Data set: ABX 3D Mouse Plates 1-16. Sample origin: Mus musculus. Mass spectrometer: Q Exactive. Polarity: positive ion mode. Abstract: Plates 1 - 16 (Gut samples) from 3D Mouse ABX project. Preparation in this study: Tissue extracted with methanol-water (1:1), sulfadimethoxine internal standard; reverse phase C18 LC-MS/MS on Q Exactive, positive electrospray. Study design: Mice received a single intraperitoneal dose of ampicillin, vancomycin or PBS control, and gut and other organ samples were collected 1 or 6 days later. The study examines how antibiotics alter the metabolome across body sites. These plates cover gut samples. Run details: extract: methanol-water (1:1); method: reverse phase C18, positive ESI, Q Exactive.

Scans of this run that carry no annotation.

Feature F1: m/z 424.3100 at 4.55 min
83.086 4 / 145.101 6 / 199.148 5 / 209.133 7 / 225.164 4 / 227.142 7 / 235.148 15 / 245.153 25 / 249.187 4 / 253.159 22 / 271.168 27 / 272.698 4 / 285.186 4 / 297.186 4 / 317.228 19 / 335.238 57 / 336.241 6 / 337.081 4 / 353.248 100 / 354.250 17 / 371.259 35 / 389.270 20

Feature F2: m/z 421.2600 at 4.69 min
72.979 2 / 86.096 3 / 88.947 3 / 275.905 3 / 386.397 3 / 403.247 17 / 421.257 100

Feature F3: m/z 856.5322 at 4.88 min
70.064 4 / 72.080 3 / 84.080 3 / 86.095 6 / 120.079 3 / 129.102 3 / 355.263 8 / 356.264 2 / 393.210 4 / 411.221 11 / 412.225 4 / 429.233 13 / 430.236 5 / 447.243 80 / 448.246 27 / 465.253 100 / 466.256 33 / 467.258 2 / 483.262 4 / 484.267 2 / 856.542 2

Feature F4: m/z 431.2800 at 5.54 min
52.070 2 / 92.030 2 / 119.086 3 / 249.148 2 / 395.225 3 / 413.236 5 / 431.280 100

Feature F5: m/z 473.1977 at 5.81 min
60.911 2 / 99.880 2 / 136.931 2 / 151.930 2 / 154.942 12 / 172.952 40 / 190.963 12 / 210.968 15 / 228.979 22 / 269.884 2 / 319.194 29 / 337.206 34 / 374.996 2 / 399.163 3 / 446.534 2 / 454.978 2 / 455.187 20 / 469.671 2 / 473.198 100

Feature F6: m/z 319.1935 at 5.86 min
56.965 15 / 95.086 3 / 131.086 3 / 319.195 100

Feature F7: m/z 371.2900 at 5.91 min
81.070 22 / 85.029 100 / 93.070 19 / 95.086 29 / 105.070 7 / 107.085 18 / 109.101 13 / 115.075 18 / 119.086 14 / 121.101 26 / 133.101 17 / 135.117 30 / 147.117 21 / 149.133 29 / 161.133 39 / 163.148 15 / 175.149 20 / 189.164 17 / 201.164 13 / 215.179 19 / 235.169 15 / 371.295 74

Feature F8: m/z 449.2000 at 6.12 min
125.932 2 / 136.931 3 / 154.942 28 / 172.952 75 / 185.096 2 / 190.963 33 / 192.957 2 / 210.968 33 / 228.979 47 / 246.989 3 / 250.799 2 / 313.204 6 / 393.171 10 / 411.183 2 / 431.188 11 / 449.198 100

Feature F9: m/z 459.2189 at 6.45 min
57.001 5 / 63.027 6 / 146.982 39 / 154.942 29 / 172.952 95 / 190.963 41 / 210.967 7 / 313.274 14 / 435.790 7 / 441.209 47 / 447.337 10 / 459.223 100

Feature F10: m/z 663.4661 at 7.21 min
73.022 5 / 86.096 6 / 104.107 8 / 157.028 6 / 226.138 5 / 303.200 5 / 337.275 10 / 366.814 6 / 369.015 6 / 469.291 7 / 559.044 6 / 663.465 100

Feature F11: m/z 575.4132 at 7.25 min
104.107 12 / 111.104 2 / 150.858 2 / 184.074 8 / 189.980 2 / 218.264 2 / 280.744 3 / 282.319 2 / 300.020 2 / 575.414 100

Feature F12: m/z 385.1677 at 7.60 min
116.985 7 / 131.000 14 / 140.984 29 / 143.001 19 / 155.000 23 / 157.016 19 / 167.001 15 / 169.016 23 / 170.996 15 / 174.990 46 / 177.020 16 / 181.016 8 / 185.011 24 / 186.991 9 / 189.006 100 / 191.000 14 / 195.033 9 / 203.022 16 / 211.027 16 / 215.021 20 / 223.027 25 / 385.169 87
